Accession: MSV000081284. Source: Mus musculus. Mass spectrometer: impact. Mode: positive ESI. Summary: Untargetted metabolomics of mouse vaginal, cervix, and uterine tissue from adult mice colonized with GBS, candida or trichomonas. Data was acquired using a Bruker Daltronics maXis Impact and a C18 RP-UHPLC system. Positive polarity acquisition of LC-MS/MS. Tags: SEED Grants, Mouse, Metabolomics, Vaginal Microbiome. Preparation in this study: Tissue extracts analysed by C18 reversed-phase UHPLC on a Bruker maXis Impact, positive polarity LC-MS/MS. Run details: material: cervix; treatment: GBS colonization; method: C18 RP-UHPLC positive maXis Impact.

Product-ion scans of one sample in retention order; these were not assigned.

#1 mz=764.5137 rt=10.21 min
762.495;61, 761.850;43, 761.509;53, 761.164;78, 760.829;51
724.492;51, 723.486;116, 627.522;91, 626.506;73, 625.500;266
624.500;462, 623.495;999, 604.526;51, 603.522;151, 354.271;50
313.266;53, 185.072;43, 184.070;380, 164.005;339, 120.964;147
95.086;46

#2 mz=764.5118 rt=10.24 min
762.486;77, 761.504;60, 761.167;49, 760.834;41, 724.491;98
723.486;115, 627.529;83, 626.505;70, 625.501;264, 624.499;536
623.494;999, 623.411;58, 604.527;57, 603.532;138, 385.265;51
354.275;42, 341.300;40, 313.272;51, 239.233;79, 185.076;43
184.070;398, 164.005;346, 120.964;84

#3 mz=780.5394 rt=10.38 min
780.542;645, 777.525;46, 723.477;57, 722.474;205, 721.471;329
598.480;118, 597.477;396, 576.496;53, 575.494;194, 185.074;52
184.070;999, 164.989;49, 146.980;616, 86.096;81

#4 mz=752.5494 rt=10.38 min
750.836;87, 750.766;42, 612.532;91, 611.529;133, 570.523;83
393.295;53, 392.287;205, 390.295;43, 389.301;142, 363.275;66
362.269;279, 361.267;999, 312.318;44, 307.297;145, 294.314;82
269.222;64, 226.947;46, 204.183;43, 203.176;185, 184.071;416
163.147;47, 146.978;71, 145.100;46, 119.084;66, 105.067;42
97.065;43, 91.055;57

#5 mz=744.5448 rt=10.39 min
742.525;208, 742.438;43, 741.540;51, 741.491;52, 618.528;42
605.535;79, 604.531;541, 603.528;999, 603.462;74, 603.418;80
601.502;59, 559.470;52, 361.267;69, 341.304;88, 340.312;92
312.288;63, 311.295;58, 306.276;48, 283.257;209, 265.245;57
255.226;107, 226.950;63, 184.069;137, 175.150;41, 164.003;41
146.981;75, 129.987;65, 123.114;42

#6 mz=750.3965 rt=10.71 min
712.375;166, 711.372;480, 710.373;473, 709.372;999, 361.267;74

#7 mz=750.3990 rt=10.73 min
712.376;207, 711.373;465, 710.375;497, 709.373;999, 361.267;49

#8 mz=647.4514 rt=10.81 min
647.449;999, 645.552;58, 645.504;45, 442.297;47, 441.288;143
348.173;66, 347.170;120, 243.938;44, 226.947;81, 189.162;47
158.961;58, 147.115;94, 129.986;82, 90.977;62

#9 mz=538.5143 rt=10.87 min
536.602;54, 282.275;191, 265.266;204, 264.264;999, 252.266;128
158.962;44, 129.986;96

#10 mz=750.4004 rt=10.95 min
712.374;178, 711.373;558, 710.378;453, 709.372;999, 386.269;53
385.271;142, 361.269;51

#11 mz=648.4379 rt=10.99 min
648.436;999, 645.413;46, 243.944;48, 226.947;66

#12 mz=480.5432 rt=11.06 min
480.546;999, 478.530;89

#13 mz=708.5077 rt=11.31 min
708.506;55, 666.455;54, 665.455;89, 664.454;449, 663.449;915
609.398;92, 608.391;336, 607.388;999, 553.334;64, 552.329;390
551.324;899, 551.264;78, 497.266;64, 496.268;252, 495.261;693
439.202;118, 311.291;135, 265.962;133, 226.946;146, 158.963;51
129.984;73

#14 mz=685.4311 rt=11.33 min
685.431;999, 685.247;7

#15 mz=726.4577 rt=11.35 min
687.438;106, 686.434;469, 685.431;999

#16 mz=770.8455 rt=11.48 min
727.463;48, 430.909;118, 362.924;116, 294.936;58, 265.959;79
226.949;999, 184.071;58, 164.008;55, 158.964;182, 90.977;62

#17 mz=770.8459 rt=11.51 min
731.499;83, 728.456;69, 727.462;92, 629.490;51, 627.518;43
626.529;63, 498.896;49, 487.216;40, 430.909;177, 385.263;56
362.925;237, 294.935;73, 265.961;111, 227.951;67, 226.949;999
184.071;124, 164.006;96, 158.962;208, 129.987;59, 120.966;60
90.976;104

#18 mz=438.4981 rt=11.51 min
438.499;999, 129.986;106

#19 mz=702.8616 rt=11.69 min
430.908;43, 362.922;171, 340.289;45, 339.283;76, 294.938;90
265.959;84, 226.949;999, 158.963;298, 90.978;49
